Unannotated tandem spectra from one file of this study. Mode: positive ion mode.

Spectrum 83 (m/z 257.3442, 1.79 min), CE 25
strong (>30%): 127.0391 99.0445
medium (5-30%): 183.1016 145.0495
weak (<5%): 57.0707 240.1520

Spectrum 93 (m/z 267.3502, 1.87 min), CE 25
strong (>30%): 98.9846 119.0493
medium (5-30%): 121.0649 155.0467
weak (<5%): 69.0342 116.9949 57.0707 211.1092

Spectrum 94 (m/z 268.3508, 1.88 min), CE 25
strong (>30%): 98.9846
medium (5-30%): 120.0527 119.0493 195.1015 122.0683 155.0467 121.0649 116.9949
weak (<5%): 131.0703 69.0342 87.0446 57.0707 89.0602 251.2003

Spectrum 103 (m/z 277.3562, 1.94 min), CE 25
strong (>30%): 221.1171 235.1690 57.0707
medium (5-30%): 161.0960 203.1065 157.0495 165.0546 179.1066 159.1168 183.1169 175.1117 259.1691 201.1273
weak (<5%): 137.0597

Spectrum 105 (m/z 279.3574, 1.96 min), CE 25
strong (>30%): 149.0233
medium (5-30%): 57.0708 205.0859

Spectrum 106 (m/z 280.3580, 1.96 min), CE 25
strong (>30%): 150.0267 149.0234
medium (5-30%): 57.0708 206.0892 58.0741
weak (<5%): 167.0339

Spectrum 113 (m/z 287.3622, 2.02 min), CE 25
strong (>30%): 111.1171 69.0706
medium (5-30%): 199.1691 150.0549
weak (<5%): 106.0655 269.2260

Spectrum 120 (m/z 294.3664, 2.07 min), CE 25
strong (>30%): 221.1170 203.1065
medium (5-30%): 161.0960 277.1796 57.0707 165.0546
weak (<5%): 175.1117 179.1065

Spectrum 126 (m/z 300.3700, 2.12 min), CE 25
strong (>30%): 283.1749 89.0602 133.0859
medium (5-30%): 177.1120 282.2788
weak (<5%): 239.1485

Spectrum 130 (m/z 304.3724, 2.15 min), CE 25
strong (>30%): 111.1171 199.1691
medium (5-30%): 69.0706

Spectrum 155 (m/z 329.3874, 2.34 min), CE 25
strong (>30%): 143.0161 55.0187
medium (5-30%): 89.0061 115.0214 161.0265
weak (<5%): 73.0291 57.0707

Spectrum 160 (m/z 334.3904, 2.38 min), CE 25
strong (>30%): 317.1959 57.0708 87.0446 89.0603 225.0603 95.0860 81.0706 71.0863 299.1488 85.1018 109.1016 169.0859 299.2578 271.2055

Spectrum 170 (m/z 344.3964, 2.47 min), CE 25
strong (>30%): 327.2010 89.0603 133.0860
medium (5-30%): 177.1121
weak (<5%): 221.1382

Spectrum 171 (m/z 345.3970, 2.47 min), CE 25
strong (>30%): 328.2045 89.0603 133.0860
medium (5-30%): 134.0893 90.0636 178.1154 177.1121 89.0061 105.0009
weak (<5%): 59.0612 57.0708 262.9814 104.9927

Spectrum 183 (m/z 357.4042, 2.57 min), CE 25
strong (>30%): 119.0494
medium (5-30%): 237.1119 91.0579 115.0393 89.0603
weak (<5%): 287.0062 221.1172 59.0612 228.1229 340.2091 133.0860 57.0708 83.0498

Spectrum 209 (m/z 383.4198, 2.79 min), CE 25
strong (>30%): 327.0777
medium (5-30%): 341.2360 57.0708 253.0704 181.0495 301.2111 163.0753 209.0807 207.0651
weak (<5%): 59.0612 359.2464 197.0266 235.0600 109.1015

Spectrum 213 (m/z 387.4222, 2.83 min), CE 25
strong (>30%): 105.0702
medium (5-30%): 119.0493 121.0649
weak (<5%): 331.1300

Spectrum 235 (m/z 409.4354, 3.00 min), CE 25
strong (>30%): 89.0603 57.0708 71.0863 133.0860 95.0860 289.1044 81.0705

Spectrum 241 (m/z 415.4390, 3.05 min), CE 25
strong (>30%): 119.0857
medium (5-30%): 135.0804

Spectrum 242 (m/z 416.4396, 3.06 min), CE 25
strong (>30%): 119.0857 120.0890
medium (5-30%): 135.0804
weak (<5%): 136.0837 89.0602

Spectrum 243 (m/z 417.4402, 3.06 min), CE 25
strong (>30%): 119.0857 120.0891
medium (5-30%): 121.0924 361.1923
weak (<5%): 135.0804 59.0612 89.0602 305.1297 249.0673

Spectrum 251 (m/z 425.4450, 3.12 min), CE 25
strong (>30%): 322.3101 105.0703

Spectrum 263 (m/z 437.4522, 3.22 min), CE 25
strong (>30%): 325.0915 303.1199 89.0602 233.0806 187.0752 219.0649 263.0910 289.1429

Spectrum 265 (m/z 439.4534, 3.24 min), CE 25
strong (>30%): 327.0776 383.1401 253.0703 181.0493
medium (5-30%): 309.1328 57.0707 163.0752 207.0650 209.0806 161.0596 235.0598 225.0755 179.0701 271.0808

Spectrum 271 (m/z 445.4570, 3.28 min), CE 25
strong (>30%): 59.0612
medium (5-30%): 359.0280 91.0579 429.0884 167.0554

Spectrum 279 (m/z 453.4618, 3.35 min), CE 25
strong (>30%): 453.1671
medium (5-30%): 453.2087

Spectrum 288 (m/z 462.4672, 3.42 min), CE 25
strong (>30%): 445.1196 359.0280 91.0579 429.0883 167.0553
medium (5-30%): 225.0427 342.9969 73.0475 341.0170
weak (<5%): 87.0446 149.0448 89.0603

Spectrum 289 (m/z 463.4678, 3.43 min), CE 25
strong (>30%): 446.1203 360.0280 91.0579
medium (5-30%): 430.0888 359.0282 167.0554 168.0549 93.0107 92.0575 225.0427 343.9964 73.0475
weak (<5%): 89.0603 92.0612

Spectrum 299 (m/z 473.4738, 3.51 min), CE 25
strong (>30%): 59.0612

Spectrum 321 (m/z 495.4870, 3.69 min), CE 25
strong (>30%): 327.0776 439.2027 383.1401
medium (5-30%): 57.0707

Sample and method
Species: Mus musculus
MS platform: Thermo Q Exactive Plus Orbitrap
Preparation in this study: Liver homogenized in water, extracted with CHCl3/MeOH with internal standards, phase separation with ammonium acetate; direct infusion ESI positive on Q Exactive Plus, LipidXplorer quantification.
Time: 12 weeks
Treatment: vehicle (PBS)
Material: liver
This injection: condition: PBS; chromatography: None (Direct infusion)
Data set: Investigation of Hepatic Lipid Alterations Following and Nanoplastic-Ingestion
